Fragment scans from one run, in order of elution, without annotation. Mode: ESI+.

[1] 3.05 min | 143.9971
strong (>30%): 84.9598 100.1121 121.9664
medium (5-30%): 62.9295 102.9704 103.9557 120.9811 125.9866
weak (<5%): 120.0238 122.0195 143.9970

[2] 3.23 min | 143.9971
strong (>30%): 84.9598 100.1121 121.9664
medium (5-30%): 62.9295 102.9703 103.9557 125.9865
weak (<5%): 120.0239 120.9809 143.9972

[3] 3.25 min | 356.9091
strong (>30%): 90.9767 220.9347
medium (5-30%): 178.8014 225.1525 227.9973 288.9221 291.9663 303.9688 316.3659

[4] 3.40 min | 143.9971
strong (>30%): 84.9598 100.1121 121.9664
medium (5-30%): 62.9295 102.9704 103.9557
weak (<5%): 120.0238 120.9810 125.9865

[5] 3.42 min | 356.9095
strong (>30%): 90.9767 220.9346
medium (5-30%): 80.9479 112.9815 164.0805 180.2296 224.9382 288.9224 293.8951
weak (<5%): 58.9200 60.9103 63.9079 151.0624 197.1766 307.9350 353.0147

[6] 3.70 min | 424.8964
strong (>30%): 90.9767 220.9347
medium (5-30%): 56.0199 80.9480 91.8913 221.9384 288.9221 311.8981
weak (<5%): 59.0559 60.0218 64.9777 89.0779 138.0535 261.9124

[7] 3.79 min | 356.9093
strong (>30%): 90.9767 220.9347
medium (5-30%): 89.0596 288.9219
weak (<5%): 52.8981 60.9059 61.9973 70.0839 157.0232 248.7496 261.8106 281.8072

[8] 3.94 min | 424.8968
strong (>30%): 90.9767 220.9347
medium (5-30%): 59.9390 267.8209 288.9213 290.8337 324.7778 346.7279 391.6530
weak (<5%): 69.0578 111.0833 111.8579 127.1652 127.1704 153.8921 158.9634 225.7820

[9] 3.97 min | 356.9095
strong (>30%): 90.9767 220.9346
medium (5-30%): 288.9224
weak (<5%): 64.0253 68.0501 89.0599 130.0893 163.9249 185.9515 216.9289 335.6773

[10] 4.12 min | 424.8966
strong (>30%): 90.9767 220.9345 288.9225
weak (<5%): 82.9449 91.0903 99.9680 132.9752 231.8113 294.2814 323.8761 341.4248 350.3249 400.3805 405.6712

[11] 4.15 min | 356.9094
strong (>30%): 90.9767 220.9347
medium (5-30%): 288.9221
weak (<5%): 50.0328 80.9481 133.0859 160.0629 171.0115 188.2383 210.2343 256.8868

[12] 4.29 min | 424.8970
strong (>30%): 90.9767 220.9346 288.9220
medium (5-30%): 215.1282 385.9841
weak (<5%): 52.0337 69.0086 168.9465 181.9546 315.7529 383.0417

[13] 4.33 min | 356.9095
strong (>30%): 90.9767 220.9346
medium (5-30%): 288.9222
weak (<5%): 80.9483 137.9076 199.0862 278.8841 287.3183 297.1726

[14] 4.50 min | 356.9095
strong (>30%): 90.9767 220.9345
medium (5-30%): 91.8911 288.9219
weak (<5%): 97.0648 251.2154 347.7626

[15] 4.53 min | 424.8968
strong (>30%): 90.9767 220.9346 288.9220
medium (5-30%): 291.1604
weak (<5%): 82.0258 109.9282 122.9834 309.2405 411.8773

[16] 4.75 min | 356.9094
strong (>30%): 90.9767 220.9347
medium (5-30%): 80.9479 288.9221
weak (<5%): 91.8905 94.1323 195.0535 211.0710 343.2661

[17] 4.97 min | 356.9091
strong (>30%): 90.9767 220.9346
medium (5-30%): 80.9480 288.9215
weak (<5%): 97.0649 120.0691 125.8417 147.8786 193.8939 198.1781

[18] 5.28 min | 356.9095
strong (>30%): 90.9767 220.9346
medium (5-30%): 80.9479 89.0597 288.9219
weak (<5%): 77.8850 221.9381 292.0235 302.2514

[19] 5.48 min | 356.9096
strong (>30%): 90.9767 220.9351
medium (5-30%): 64.9778 80.9481 82.9450 288.9224 296.1848 328.7251
weak (<5%): 57.9887 91.8902 94.0530 111.0366 145.9034 160.8130

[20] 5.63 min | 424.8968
strong (>30%): 90.9767 220.9349 288.9220
medium (5-30%): 64.9777 80.9481 84.9759 116.1005 123.0422 152.9791 221.9380 258.1309 329.6969 330.8046 385.1770
weak (<5%): 50.9408 56.9561 107.8944 139.0093

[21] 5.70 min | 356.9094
strong (>30%): 90.9767 220.9347
medium (5-30%): 72.0831 288.9219 289.1761
weak (<5%): 102.8773 123.0809 233.7871 349.7261

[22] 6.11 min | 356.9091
strong (>30%): 90.9767 220.9348
medium (5-30%): 80.9480 288.9222
weak (<5%): 95.0351 95.0858 128.9660 191.7792 250.9677 301.1533 326.3494

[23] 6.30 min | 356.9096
strong (>30%): 90.9767 220.9347
medium (5-30%): 64.9778 80.9481 123.0809 288.9220
weak (<5%): 82.9450 87.0443 88.0759 99.9550 111.9725 115.0843 140.1320 153.1514 228.8273 333.2634

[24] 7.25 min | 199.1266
strong (>30%): 181.1158
medium (5-30%): 62.9822 80.9480 90.9767 169.0794 172.0759 182.1205 199.1268
weak (<5%): 64.9778 74.0967 131.9747

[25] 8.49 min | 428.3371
strong (>30%): 169.0349
medium (5-30%): 151.0246 170.0347 405.3223
weak (<5%): 104.0711 125.1350 167.0562 233.0748 251.2988 305.9312 389.9401 398.4885 406.3226

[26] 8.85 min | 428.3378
strong (>30%): 151.0243 169.0349
medium (5-30%): 167.0557 170.0346 192.0515 405.3221
weak (<5%): 91.8910 105.8837 171.0142 193.8989 346.3397 387.3111 406.3245

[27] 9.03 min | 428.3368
strong (>30%): 151.0243 169.0348
medium (5-30%): 170.0345 171.0140 192.0513 405.3215
weak (<5%): 152.0240

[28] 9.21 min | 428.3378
strong (>30%): 151.0243 169.0349
medium (5-30%): 152.0238 170.0345 171.0141 192.0508 405.3210
weak (<5%): 348.6774 406.3228

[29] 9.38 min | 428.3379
strong (>30%): 169.0349
medium (5-30%): 151.0243 170.0350 192.0510 405.3215
weak (<5%): 152.0240 171.0145 171.0319

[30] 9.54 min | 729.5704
strong (>30%): 229.0015
medium (5-30%): 58.9536 93.9187 124.0924 200.1321 213.0066 230.0009 247.0121 281.0622 422.6811 574.9923 605.5022 660.2175

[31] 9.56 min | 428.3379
strong (>30%): 151.0243 169.0348
medium (5-30%): 170.0336 171.0141 192.0510 405.3222

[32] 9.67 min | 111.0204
strong (>30%): 87.0041 88.0043 89.0020 97.0096
medium (5-30%): 98.0073 111.0204
weak (<5%): 58.0656 77.9989 96.0093 100.0111

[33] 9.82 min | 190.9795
strong (>30%): 128.0195
medium (5-30%): 100.0244 105.9631 107.9599 110.0088 121.9663 123.9647 146.0301 149.9529 151.0354
weak (<5%): 58.0656 133.0651 146.9806 167.9634

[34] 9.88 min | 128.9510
strong (>30%): 87.0041 113.9639
medium (5-30%): 77.9989 86.0064 88.9526 96.0094 110.0202
weak (<5%): 111.9685

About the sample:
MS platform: Q Exactive
Sample: run type: blank
Study: Nicotine Feeding Response Metabolomics
Tags: nicotine, untargetted metabolomics
Repository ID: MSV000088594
